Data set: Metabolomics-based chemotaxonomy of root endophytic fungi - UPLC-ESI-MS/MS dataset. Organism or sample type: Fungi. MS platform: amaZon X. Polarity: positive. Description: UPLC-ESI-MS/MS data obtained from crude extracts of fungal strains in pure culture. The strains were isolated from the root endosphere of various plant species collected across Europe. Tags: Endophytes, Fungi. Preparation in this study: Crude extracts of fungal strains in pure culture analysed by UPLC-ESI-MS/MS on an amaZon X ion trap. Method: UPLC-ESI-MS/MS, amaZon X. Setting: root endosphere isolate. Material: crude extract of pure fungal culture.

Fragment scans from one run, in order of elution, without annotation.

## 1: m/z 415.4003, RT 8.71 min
[117.0808, 3];
[119.1117, 100];
[120.0921, 8];
[127.0821, 6];
[133.0783, 20];
[145.0444, 4];
[247.0387, 8];
[251.1655, 5];
[259.0781, 4];
[277.0628, 11];
[279.0980, 5];
[295.0569, 30];
[359.9731, 3];
[397.1039, 12]

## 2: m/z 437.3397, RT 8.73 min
[279.1296, 58];
[280.0857, 21];
[281.1375, 24];
[283.1894, 20];
[303.0902, 100];
[305.0970, 20];
[389.2274, 18];
[391.2308, 18];
[401.1921, 18];
[402.2177, 20];
[417.2043, 100];
[418.1889, 58];
[419.1926, 51];
[421.2900, 30]

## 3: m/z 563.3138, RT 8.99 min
[243.0138, 10];
[338.0419, 9];
[415.1366, 51];
[432.9128, 8];
[465.0631, 13];
[491.1429, 25];
[515.7336, 12];
[517.0638, 9];
[519.1949, 100];
[520.1817, 20];
[543.3822, 12];
[545.1410, 43];
[546.3121, 20];
[547.2512, 22]

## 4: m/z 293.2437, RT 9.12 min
[109.1286, 15];
[121.1103, 12];
[137.0873, 68];
[155.1590, 17];
[165.0976, 36];
[171.0679, 13];
[215.1628, 12];
[229.1794, 12];
[239.1317, 30];
[257.1873, 28];
[259.1980, 19];
[264.2307, 12];
[275.1840, 100];
[276.2682, 34]

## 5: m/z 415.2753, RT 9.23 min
[119.1199, 100];
[133.1252, 25];
[243.0603, 18];
[253.2448, 15];
[271.1624, 62];
[285.0826, 18];
[295.0735, 29];
[355.1433, 13];
[360.0225, 28];
[371.1885, 21];
[395.2791, 24];
[396.2480, 14];
[397.2357, 47];
[399.1478, 13]

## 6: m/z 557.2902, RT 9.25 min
[415.1617, 3];
[511.0863, 3];
[513.0759, 10];
[521.4350, 3];
[525.0477, 51];
[526.0392, 39];
[526.9872, 8];
[537.8047, 3];
[538.3549, 3];
[539.0194, 100];
[539.4900, 4];
[539.9984, 29];
[540.2807, 7];
[541.0518, 14]

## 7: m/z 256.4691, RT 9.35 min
[129.0672, 7];
[143.1010, 8];
[149.1872, 9];
[157.1692, 12];
[163.1756, 10];
[185.1465, 11];
[199.0811, 7];
[211.1196, 7];
[219.1536, 30];
[227.1359, 10];
[236.1760, 7];
[237.1808, 100];
[238.1935, 8];
[239.1850, 8]

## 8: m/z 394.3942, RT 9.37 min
[110.9971, 14];
[127.0610, 11];
[145.0809, 13];
[177.0354, 11];
[235.1725, 10];
[268.1746, 12];
[269.0384, 8];
[303.1899, 41];
[333.2010, 11];
[334.0919, 100];
[348.2093, 10];
[376.3627, 11];
[377.1954, 20];
[383.8083, 10]

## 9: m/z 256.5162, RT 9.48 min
[109.0935, 7];
[134.9845, 5];
[155.0979, 5];
[163.1836, 7];
[167.0811, 9];
[171.1877, 7];
[173.1780, 6];
[177.1113, 10];
[185.1395, 11];
[193.2109, 6];
[195.1720, 10];
[237.1741, 100];
[238.1060, 14];
[254.9907, 8]

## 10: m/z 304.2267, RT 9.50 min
[147.0395, 4];
[198.1782, 4];
[212.2523, 83];
[214.0295, 5];
[230.2061, 5];
[242.1146, 4];
[256.1717, 5];
[258.1763, 5];
[267.2719, 5];
[280.7971, 16];
[284.2921, 100];
[285.2197, 23];
[286.1817, 3];
[287.2147, 7]

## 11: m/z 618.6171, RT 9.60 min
[201.0725, 5];
[329.1616, 2];
[401.1761, 12];
[402.1877, 5];
[511.1985, 3];
[529.1996, 17];
[530.1569, 5];
[531.2516, 2];
[583.2012, 4];
[584.1774, 2];
[601.2258, 100];
[602.1811, 27];
[603.2090, 3]

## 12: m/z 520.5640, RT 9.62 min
[184.0470, 100];
[185.0196, 5];
[356.3094, 4];
[359.1466, 2];
[439.3656, 2];
[502.2911, 85];
[503.3450, 29];
[504.2303, 3];
[504.4920, 2];
[511.9636, 3]
